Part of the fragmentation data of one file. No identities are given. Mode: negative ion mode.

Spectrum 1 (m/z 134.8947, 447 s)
99.9258 (5%)  134.8949 (100%)

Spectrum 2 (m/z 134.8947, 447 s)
134.8664 (13%)  134.8949 (100%)

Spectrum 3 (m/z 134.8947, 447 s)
134.8662 (16%)  134.8948 (100%)

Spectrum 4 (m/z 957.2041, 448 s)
957.2042 (100%)

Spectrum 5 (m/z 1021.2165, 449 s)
113.4702 (5%)  202.0788 (6%)  1001.2078 (5%)  1021.2158 (100%)

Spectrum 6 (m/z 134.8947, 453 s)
134.8680 (3%)  134.8948 (100%)  135.0428 (1%)

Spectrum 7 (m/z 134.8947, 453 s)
134.8676 (4%)  134.8949 (100%)  135.0425 (3%)

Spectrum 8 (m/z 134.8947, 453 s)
134.8659 (6%)  134.8949 (100%)  135.0425 (4%)

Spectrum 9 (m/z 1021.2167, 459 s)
80.0016 (6%)  89.0244 (4%)  101.9833 (4%)  112.9856 (4%)  112.9993 (4%)  115.0037 (6%)  115.9207 (12%)  116.9286 (8%)  120.0316 (8%)  126.9646 (6%)  134.8946 (4%)  144.9234 (5%)  145.9630 (23%)  146.9659 (3%)  191.0197 (6%)  196.9761 (5%)  202.0788 (100%)  203.0821 (16%)  216.0818 (4%)  217.0658 (4%)  716.5237 (14%)  717.5272 (6%)  720.4823 (8%)  721.4858 (4%)  758.4980 (5%)  760.5129 (5%)  776.5450 (5%)  802.5605 (21%)  803.5639 (10%)  804.5737 (8%)  805.5781 (3%)  807.5026 (7%)  808.5054 (3%)  819.5504 (3%)  832.6075 (3%)  835.5344 (4%)

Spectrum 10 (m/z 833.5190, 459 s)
833.5190 (100%)

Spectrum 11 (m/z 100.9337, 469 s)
99.9259 (10%)  100.9337 (100%)

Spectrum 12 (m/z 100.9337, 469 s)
99.9258 (100%)  100.9337 (98%)

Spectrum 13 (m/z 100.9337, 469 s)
99.9258 (100%)  100.9337 (94%)

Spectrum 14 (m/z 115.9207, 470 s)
113.9263 (4%)  115.9208 (100%)

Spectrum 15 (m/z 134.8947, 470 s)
115.9208 (100%)  132.9003 (3%)  134.8947 (61%)

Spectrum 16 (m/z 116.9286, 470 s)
73.0295 (4%)  99.9258 (3%)  116.9287 (100%)

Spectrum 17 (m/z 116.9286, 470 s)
73.0295 (3%)  89.0245 (1%)  99.9258 (3%)  116.9287 (100%)

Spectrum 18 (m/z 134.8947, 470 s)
134.8683 (2%)  134.8949 (100%)  135.0423 (1%)

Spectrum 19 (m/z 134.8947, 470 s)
134.8660 (4%)  134.8948 (100%)  135.0424 (2%)

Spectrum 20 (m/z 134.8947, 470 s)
134.8660 (4%)  134.8948 (100%)  135.0428 (2%)

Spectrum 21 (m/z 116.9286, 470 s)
73.0295 (4%)  89.0244 (2%)  99.9258 (3%)  116.9288 (100%)

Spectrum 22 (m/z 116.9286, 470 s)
73.0295 (6%)  89.0244 (3%)  99.9257 (3%)  116.9287 (100%)

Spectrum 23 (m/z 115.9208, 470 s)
99.9258 (4%)  115.9208 (100%)

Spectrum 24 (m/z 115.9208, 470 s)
99.9258 (4%)  115.9208 (100%)

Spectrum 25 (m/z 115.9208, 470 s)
99.9258 (4%)  115.9208 (100%)

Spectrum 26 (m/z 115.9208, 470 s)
99.9257 (4%)  115.9207 (100%)

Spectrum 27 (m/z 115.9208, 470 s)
99.9257 (4%)  115.9208 (100%)

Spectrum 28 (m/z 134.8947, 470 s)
134.8660 (5%)  134.8949 (100%)  135.0424 (4%)

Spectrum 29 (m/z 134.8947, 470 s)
134.8670 (7%)  134.8949 (100%)  135.0425 (5%)

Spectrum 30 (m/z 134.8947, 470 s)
134.8669 (8%)  134.8949 (100%)  135.0424 (4%)

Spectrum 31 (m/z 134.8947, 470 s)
134.8669 (8%)  134.8949 (100%)  135.0424 (6%)

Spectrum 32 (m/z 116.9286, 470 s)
73.0295 (4%)  89.0245 (2%)  99.9258 (3%)  116.9288 (100%)

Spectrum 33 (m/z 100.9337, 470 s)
99.9257 (100%)  100.9258 (17%)  100.9336 (18%)

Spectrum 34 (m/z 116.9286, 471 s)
73.0295 (9%)  116.9288 (100%)

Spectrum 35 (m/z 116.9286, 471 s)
73.0295 (8%)  116.9287 (100%)

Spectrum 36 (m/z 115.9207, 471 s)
99.9257 (4%)  115.9208 (100%)

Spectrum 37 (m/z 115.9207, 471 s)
99.9259 (4%)  115.9208 (100%)

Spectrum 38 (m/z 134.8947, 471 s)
99.9259 (4%)  134.8950 (100%)

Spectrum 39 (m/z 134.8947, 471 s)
66.0098 (3%)  99.9259 (5%)  134.8949 (100%)

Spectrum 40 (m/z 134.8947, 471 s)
99.9258 (5%)  134.8949 (100%)
